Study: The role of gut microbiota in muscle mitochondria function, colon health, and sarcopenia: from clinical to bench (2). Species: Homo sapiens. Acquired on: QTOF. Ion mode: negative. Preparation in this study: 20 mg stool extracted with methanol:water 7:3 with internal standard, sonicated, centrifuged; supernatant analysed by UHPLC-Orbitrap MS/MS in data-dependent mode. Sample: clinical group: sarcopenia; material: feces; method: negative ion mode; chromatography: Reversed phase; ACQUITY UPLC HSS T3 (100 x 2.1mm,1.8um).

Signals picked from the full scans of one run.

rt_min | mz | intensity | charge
0.84 | 452.140 | 1.3e3 | -
0.84 | 293.087 | 1.2e3 | -
0.84 | 339.093 | 1.1e3 | -
0.84 | 219.050 | 1.0e3 | -
0.84 | 246.062 | 9.8e2 | -
0.84 | 216.052 | 9.4e2 | -
0.84 | 176.055 | 9.4e2 | -
0.84 | 207.051 | 9.1e2 | -
0.84 | 291.071 | 9.0e2 | -
0.84 | 131.035 | 8.6e2 | -
0.84 | 508.173 | 7.9e2 | -
0.84 | 614.192 | 7.7e2 | -
0.84 | 267.071 | 7.3e2 | -
0.84 | 193.034 | 7.3e2 | -
0.84 | 356.147 | 7.1e2 | -
0.84 | 262.093 | 6.9e2 | -
0.84 | 190.072 | 6.7e2 | -
0.84 | 523.126 | 6.2e2 | -
0.84 | 309.082 | 6.0e2 | -
0.84 | 206.049 | 5.9e2 | -
0.84 | 279.071 | 5.8e2 | -
0.84 | 248.077 | 5.8e2 | -
0.84 | 380.120 | 5.7e2 | -
0.84 | 143.036 | 5.5e2 | -
0.84 | 204.052 | 5.4e2 | -
0.84 | 683.180 | 5.4e2 | -
0.84 | 583.127 | 5.3e2 | -
0.84 | 94.030 | 5.2e2 | -
0.84 | 244.045 | 5.1e2 | -
0.84 | 182.997 | 4.9e2 | -
0.84 | 291.090 | 4.7e2 | -
0.84 | 262.058 | 4.5e2 | -
0.84 | 509.127 | 4.5e2 | -
0.84 | 478.139 | 4.4e2 | -
0.84 | 237.060 | 4.4e2 | -
0.84 | 265.092 | 4.3e2 | -
0.84 | 228.057 | 4.3e2 | -
0.84 | 381.104 | 4.3e2 | -
0.84 | 411.114 | 4.2e2 | -
0.84 | 125.025 | 4.0e2 | -
0.84 | 295.101 | 4.0e2 | -
0.84 | 456.137 | 4.0e2 | -
0.84 | 320.098 | 4.0e2 | -
0.84 | 139.041 | 3.7e2 | -
0.84 | 250.093 | 3.6e2 | -
0.84 | 469.155 | 3.5e2 | -
0.84 | 293.034 | 3.5e2 | -
0.84 | 484.162 | 3.4e2 | -
0.84 | 441.121 | 3.2e2 | -
0.85 | 155.010 | 1.3e3 | -
0.85 | 243.017 | 1.3e3 | -
0.85 | 246.099 | 1.2e3 | -
0.85 | 218.066 | 1.2e3 | -
0.85 | 260.077 | 1.2e3 | -
0.85 | 276.073 | 1.1e3 | -
0.85 | 321.081 | 1.1e3 | -
0.85 | 252.075 | 1.1e3 | -
0.85 | 261.061 | 1.1e3 | -
0.85 | 351.086 | 1.0e3 | -
0.85 | 227.023 | 1.0e3 | -
0.85 | 611.182 | 1.0e3 | -
0.85 | 343.077 | 9.6e2 | -
0.85 | 181.017 | 8.8e2 | -
0.85 | 235.082 | 8.8e2 | -
0.85 | 311.097 | 8.7e2 | -
0.85 | 167.022 | 8.5e2 | -
0.85 | 263.076 | 8.4e2 | -
0.85 | 449.128 | 8.1e2 | -
0.85 | 629.190 | 8.1e2 | -
0.85 | 277.092 | 7.9e2 | -
0.85 | 103.040 | 7.8e2 | -
0.85 | 503.116 | 7.6e2 | -
0.85 | 225.007 | 7.5e2 | -
0.85 | 213.007 | 7.3e2 | -
0.85 | 307.099 | 7.2e2 | -
0.85 | 137.036 | 7.1e2 | -
0.85 | 407.119 | 7.1e2 | -
0.85 | 527.162 | 6.9e2 | -
0.85 | 333.083 | 6.8e2 | -
0.85 | 197.013 | 6.8e2 | -
0.85 | 393.102 | 6.7e2 | -
0.85 | 232.083 | 6.6e2 | -
0.85 | 379.123 | 6.5e2 | -
0.85 | 363.090 | 6.5e2 | -
0.85 | 229.075 | 6.4e2 | -
0.85 | 227.066 | 6.3e2 | -
0.85 | 319.067 | 6.2e2 | -
0.85 | 235.044 | 6.0e2 | -
0.85 | 261.007 | 6.0e2 | -
0.85 | 205.071 | 5.9e2 | -
0.85 | 303.073 | 5.9e2 | -
0.85 | 127.040 | 5.7e2 | -
0.85 | 437.129 | 5.6e2 | -
0.85 | 377.110 | 5.5e2 | -
0.85 | 205.035 | 5.4e2 | -
0.85 | 433.112 | 5.4e2 | -
0.85 | 278.087 | 5.3e2 | -
0.85 | 365.106 | 5.3e2 | -
0.85 | 335.097 | 5.2e2 | -
0.85 | 349.071 | 5.1e2 | -
0.85 | 301.102 | 5.0e2 | -
0.85 | 505.123 | 4.8e2 | -
0.85 | 155.035 | 4.6e2 | -
0.85 | 395.118 | 4.6e2 | -
0.85 | 265.057 | 4.5e2 | -
0.85 | 256.088 | 4.3e2 | -
0.85 | 415.103 | 4.3e2 | -
0.85 | 194.997 | 4.1e2 | -
0.85 | 434.128 | 4.1e2 | -
0.85 | 99.046 | 4.1e2 | -
0.85 | 145.050 | 4.1e2 | -
0.85 | 616.205 | 4.0e2 | -
0.85 | 212.057 | 3.9e2 | -
0.85 | 333.127 | 3.8e2 | -
0.85 | 302.088 | 3.7e2 | -
0.85 | 336.090 | 3.6e2 | -
0.86 | 228.098 | 1.1e3 | -
0.86 | 215.057 | 9.7e2 | -
0.86 | 245.071 | 9.5e2 | -
0.86 | 341.063 | 9.4e2 | -
0.86 | 243.061 | 9.4e2 | -
0.86 | 159.030 | 8.6e2 | -
0.86 | 274.094 | 8.4e2 | -
0.86 | 289.094 | 7.6e2 | -
0.86 | 109.041 | 7.5e2 | -
0.86 | 185.045 | 7.2e2 | -
0.86 | 257.070 | 6.9e2 | -
0.86 | 195.034 | 6.3e2 | -
0.86 | 97.030 | 6.0e2 | -
0.86 | 350.108 | 5.6e2 | -
0.86 | 512.160 | 5.2e2 | -
0.86 | 234.063 | 5.2e2 | -
0.86 | 152.987 | 5.1e2 | -
0.86 | 126.056 | 5.0e2 | -
0.86 | 258.059 | 4.8e2 | -
0.86 | 288.077 | 4.6e2 | -
0.86 | 234.098 | 4.6e2 | -
0.86 | 99.009 | 4.6e2 | -
0.86 | 98.025 | 4.3e2 | -
0.86 | 271.056 | 4.1e2 | -
0.86 | 108.045 | 3.7e2 | -
0.87 | 100.077 | 1.3e3 | -
0.87 | 170.046 | 1.3e3 | -
0.87 | 530.135 | 9.7e2 | -
0.87 | 388.107 | 8.6e2 | -
0.87 | 180.067 | 8.2e2 | -
0.87 | 370.098 | 7.6e2 | -
0.87 | 548.145 | 7.4e2 | -
0.87 | 160.062 | 6.5e2 | -
0.87 | 460.130 | 6.4e2 | -
0.87 | 314.074 | 5.7e2 | -
0.87 | 291.018 | 5.6e2 | -
0.87 | 171.030 | 4.4e2 | -
0.87 | 477.124 | 4.3e2 | -
0.87 | 365.069 | 4.3e2 | -
0.87 | 109.030 | 4.0e2 | -
0.88 | 368.083 | 1.4e3 | -
0.88 | 437.090 | 1.0e3 | -
0.88 | 199.062 | 7.9e2 | -
0.88 | 148.043 | 4.2e2 | -
0.88 | 442.121 | 3.7e2 | -
0.88 | 458.115 | 3.3e2 | -
0.88 | 108.021 | 6.0e2 | -
0.89 | 192.958 | 4.6e2 | -
0.89 | 176.981 | 4.5e2 | -
0.89 | 173.013 | 4.0e2 | -
0.90 | 219.978 | 9.4e2 | -
0.90 | 141.018 | 4.7e2 | -
0.90 | 286.024 | 2.7e2 | -
0.91 | 169.017 | 3.6e2 | -
0.92 | 245.012 | 1.2e3 | -
0.92 | 186.077 | 9.8e2 | -
0.92 | 291.988 | 6.4e2 | -
0.92 | 167.038 | 5.3e2 | -
0.93 | 152.030 | 4.6e2 | -
0.93 | 146.966 | 1.2e3 | -
0.93 | 191.002 | 8.3e2 | -
0.93 | 366.114 | 5.5e2 | -
0.93 | 311.089 | 5.4e2 | -
0.96 | 277.040 | 5.5e2 | -
0.96 | 378.917 | 4.1e2 | -
0.96 | 165.913 | 3.4e2 | -
0.97 | 103.040 | 3.0e2 | -
0.98 | 157.062 | 5.1e2 | -
0.98 | 82.954 | 4.7e2 | -
0.98 | 94.031 | 4.1e2 | -
0.98 | 116.929 | 3.7e2 | -
0.98 | 259.045 | 3.3e2 | -
0.98 | 306.087 | 2.8e2 | -
0.98 | 97.030 | 3.9e2 | -
0.99 | 175.071 | 4.5e2 | -
0.99 | 109.030 | 4.3e2 | -
1.00 | 152.083 | 9.5e2 | -
1.00 | 348.104 | 3.6e2 | -
1.02 | 214.018 | 4.5e2 | -
1.03 | 275.023 | 5.7e2 | -
1.03 | 158.018 | 5.4e2 | -
1.03 | 130.943 | 5.3e2 | -
1.03 | 232.975 | 3.9e2 | -
1.03 | 981.016 | 3.9e2 | -
1.04 | 165.911 | 3.8e2 | -
1.07 | 194.929 | 3.9e2 | -
1.08 | 137.036 | 1.4e3 | -
1.08 | 255.821 | 9.4e2 | -
1.08 | 257.819 | 9.3e2 | -
1.08 | 143.865 | 8.4e2 | -
1.08 | 244.092 | 3.8e2 | -
1.08 | 393.893 | 3.3e2 | -
1.09 | 221.844 | 1.3e3 | -
1.09 | 164.836 | 1.2e3 | -
1.09 | 187.108 | 7.6e2 | -
1.09 | 127.871 | 6.2e2 | -
1.09 | 378.917 | 4.2e2 | -
1.10 | 116.929 | 4.2e2 | -
1.10 | 244.129 | 3.7e2 | -
1.10 | 1036.994 | 2.7e2 | -
1.11 | 370.097 | 8.9e2 | -
1.11 | 683.179 | 7.1e2 | -
1.11 | 299.136 | 3.4e2 | -
1.12 | 183.052 | 1.2e3 | -
1.12 | 460.130 | 1.1e3 | -
1.12 | 548.146 | 1.1e3 | -
1.12 | 148.043 | 1.0e3 | -
1.12 | 521.127 | 1.0e3 | -
1.12 | 421.067 | 9.9e2 | -
1.12 | 503.116 | 9.7e2 | -
1.12 | 217.119 | 8.4e2 | -
1.12 | 214.072 | 7.7e2 | -
1.12 | 583.118 | 6.7e2 | -
1.12 | 710.197 | 6.6e2 | -
1.12 | 388.109 | 6.2e2 | -
1.12 | 179.056 | 5.8e2 | -
1.12 | 173.093 | 5.7e2 | -
1.12 | 272.078 | 5.5e2 | -
1.12 | 356.145 | 5.4e2 | -
1.12 | 727.160 | 5.4e2 | -
1.12 | 303.119 | 5.3e2 | -
1.12 | 277.090 | 5.1e2 | -
1.12 | 289.092 | 4.5e2 | -
1.12 | 431.097 | 4.3e2 | -
1.12 | 532.149 | 4.1e2 | -
1.12 | 246.099 | 4.0e2 | -
1.12 | 505.118 | 3.9e2 | -
1.12 | 692.186 | 3.9e2 | -
1.12 | 478.139 | 3.7e2 | -
1.12 | 88.989 | 3.2e2 | -
1.12 | 183.016 | 1.3e3 | -
1.12 | 228.098 | 1.3e3 | -
1.12 | 289.140 | 1.3e3 | -
1.12 | 82.954 | 1.1e3 | -
1.12 | 231.051 | 9.0e2 | -
1.12 | 133.051 | 8.4e2 | -
1.12 | 275.077 | 8.4e2 | -
1.12 | 155.035 | 7.3e2 | -
1.12 | 433.110 | 7.1e2 | -
1.12 | 565.107 | 6.9e2 | -
1.12 | 134.047 | 6.5e2 | -
1.12 | 171.030 | 6.0e2 | -
1.12 | 458.114 | 5.9e2 | -
1.12 | 109.029 | 5.9e2 | -
1.12 | 259.045 | 5.9e2 | -
1.12 | 293.087 | 5.7e2 | -
1.12 | 235.080 | 5.6e2 | -
1.12 | 160.062 | 5.4e2 | -
1.12 | 173.046 | 5.4e2 | -
1.12 | 234.098 | 5.3e2 | -
1.12 | 335.145 | 5.2e2 | -
1.12 | 94.031 | 5.2e2 | -
1.12 | 485.150 | 5.0e2 | -
1.12 | 242.067 | 5.0e2 | -
1.12 | 527.161 | 5.0e2 | -
1.12 | 403.057 | 4.9e2 | -
1.12 | 126.056 | 4.8e2 | -
1.12 | 313.140 | 4.5e2 | -
1.12 | 629.190 | 4.5e2 | -
1.12 | 143.036 | 4.4e2 | -
1.12 | 217.073 | 4.3e2 | -
1.12 | 201.041 | 4.2e2 | -
1.12 | 290.087 | 4.1e2 | -
1.12 | 263.075 | 4.1e2 | -
1.12 | 286.094 | 4.1e2 | -
1.12 | 97.960 | 4.0e2 | -
1.12 | 365.107 | 3.6e2 | -
1.12 | 115.041 | 3.3e2 | -
1.12 | 231.134 | 3.2e2 | -
1.12 | 352.089 | 2.5e2 | -
1.13 | 189.041 | 8.7e2 | -
1.13 | 203.055 | 8.6e2 | -
1.13 | 143.046 | 8.2e2 | -
1.13 | 467.139 | 7.4e2 | -
1.13 | 233.067 | 6.0e2 | -
1.13 | 195.033 | 5.8e2 | -
1.13 | 172.062 | 5.8e2 | -
1.13 | 343.064 | 5.7e2 | -
1.13 | 185.046 | 4.9e2 | -
1.13 | 477.126 | 4.8e2 | -
1.13 | 611.181 | 4.6e2 | -
1.13 | 449.129 | 4.6e2 | -
1.13 | 303.073 | 4.1e2 | -
1.13 | 261.060 | 3.7e2 | -
1.13 | 355.098 | 3.3e2 | -
1.13 | 218.067 | 3.3e2 | -
1.13 | 175.062 | 2.6e2 | -
1.14 | 243.062 | 1.1e3 | -
1.14 | 293.051 | 1.0e3 | -
1.14 | 306.058 | 7.1e2 | -
1.14 | 260.023 | 4.1e2 | -
1.14 | 71.014 | 3.9e2 | -
1.14 | 384.934 | 3.7e2 | -
1.15 | 279.037 | 8.4e2 | -
1.15 | 197.049 | 7.2e2 | -
1.15 | 167.037 | 7.1e2 | -
1.15 | 225.051 | 3.7e2 | -
1.15 | 281.038 | 2.8e2 | -
1.16 | 317.097 | 7.6e2 | -
1.16 | 130.943 | 3.6e2 | -
1.16 | 210.087 | 3.1e2 | -
1.16 | 201.087 | 3.0e2 | -
1.16 | 154.052 | 2.9e2 | -
1.17 | 178.037 | 8.2e2 | -
1.17 | 415.100 | 5.4e2 | -
1.17 | 119.036 | 3.3e2 | -
1.17 | 259.130 | 1.1e3 | -
1.17 | 161.045 | 8.8e2 | -
1.17 | 189.076 | 6.2e2 | -
1.18 | 379.123 | 4.7e2 | -
1.18 | 173.082 | 4.5e2 | -
1.19 | 186.077 | 9.1e2 | -
1.19 | 442.119 | 7.0e2 | -
1.20 | 113.025 | 1.3e3 | -
1.21 | 566.218 | 8.7e2 | -
1.21 | 140.072 | 6.1e2 | -
1.22 | 443.150 | 4.4e2 | -
1.22 | 285.109 | 3.2e2 | -
1.22 | 116.018 | 1.3e3 | -
1.22 | 232.028 | 5.4e2 | -
1.22 | 128.018 | 3.9e2 | -
1.23 | 206.021 | 4.7e2 | -
1.23 | 291.987 | 3.7e2 | -
1.23 | 210.940 | 2.9e2 | -
1.23 | 403.088 | 2.9e2 | -
1.24 | 99.009 | 1.3e3 | -
1.24 | 120.038 | 5.4e2 | -
1.24 | 240.995 | 5.0e2 | -
1.24 | 261.054 | 4.8e2 | -
1.24 | 265.078 | 4.7e2 | -
1.24 | 251.987 | 3.0e2 | -
1.24 | 305.034 | 3.0e2 | -
1.25 | 197.068 | 1.1e3 | -
1.25 | 238.072 | 8.4e2 | -
1.25 | 285.879 | 5.7e2 | -
1.25 | 194.083 | 5.6e2 | -
1.25 | 221.987 | 4.7e2 | -
1.26 | 241.884 | 1.1e3 | -
1.26 | 127.871 | 8.2e2 | -
1.26 | 243.882 | 6.6e2 | -
1.26 | 201.077 | 5.9e2 | -
1.26 | 291.987 | 3.9e2 | -
1.26 | 73.030 | 2.9e2 | -
1.27 | 125.874 | 1.2e3 | -
1.27 | 176.075 | 7.0e2 | -
1.27 | 279.857 | 6.8e2 | -
1.27 | 206.996 | 5.4e2 | -
1.27 | 231.047 | 3.8e2 | -
1.27 | 277.860 | 6.4e2 | -
1.27 | 172.062 | 2.3e2 | -
1.28 | 165.042 | 5.9e2 | -
1.28 | 150.042 | 5.2e2 | -
1.28 | 254.068 | 4.8e2 | -
1.28 | 210.087 | 3.1e2 | -
1.29 | 263.043 | 8.8e2 | -
1.29 | 290.063 | 4.8e2 | -
1.29 | 351.932 | 4.8e2 | -
1.29 | 359.125 | 3.5e2 | -
1.29 | 303.072 | 3.3e2 | -
1.30 | 103.040 | 1.0e3 | -
1.30 | 387.908 | 5.7e2 | -
1.30 | 477.123 | 5.3e2 | -
1.30 | 265.041 | 4.3e2 | -
1.30 | 353.929 | 3.8e2 | -
1.31 | 389.906 | 5.1e2 | -
1.31 | 674.176 | 3.4e2 | -
1.32 | 227.904 | 5.9e2 | -
1.32 | 283.068 | 5.1e2 | -
1.32 | 157.863 | 3.3e2 | -
1.32 | 282.083 | 5.3e2 | -
1.32 | 147.067 | 4.1e2 | -
1.32 | 201.124 | 3.7e2 | -
1.32 | 289.090 | 3.4e2 | -
1.32 | 395.118 | 3.0e2 | -
1.32 | 259.082 | 2.6e2 | -
1.33 | 217.118 | 4.9e2 | -
1.33 | 59.015 | 4.4e2 | -
1.33 | 348.104 | 3.9e2 | -
1.35 | 647.157 | 3.2e2 | -
1.36 | 215.056 | 7.9e2 | -
1.36 | 261.044 | 5.9e2 | -
1.36 | 145.051 | 3.6e2 | -
1.37 | 311.088 | 4.2e2 | -
1.37 | 209.949 | 3.9e2 | -
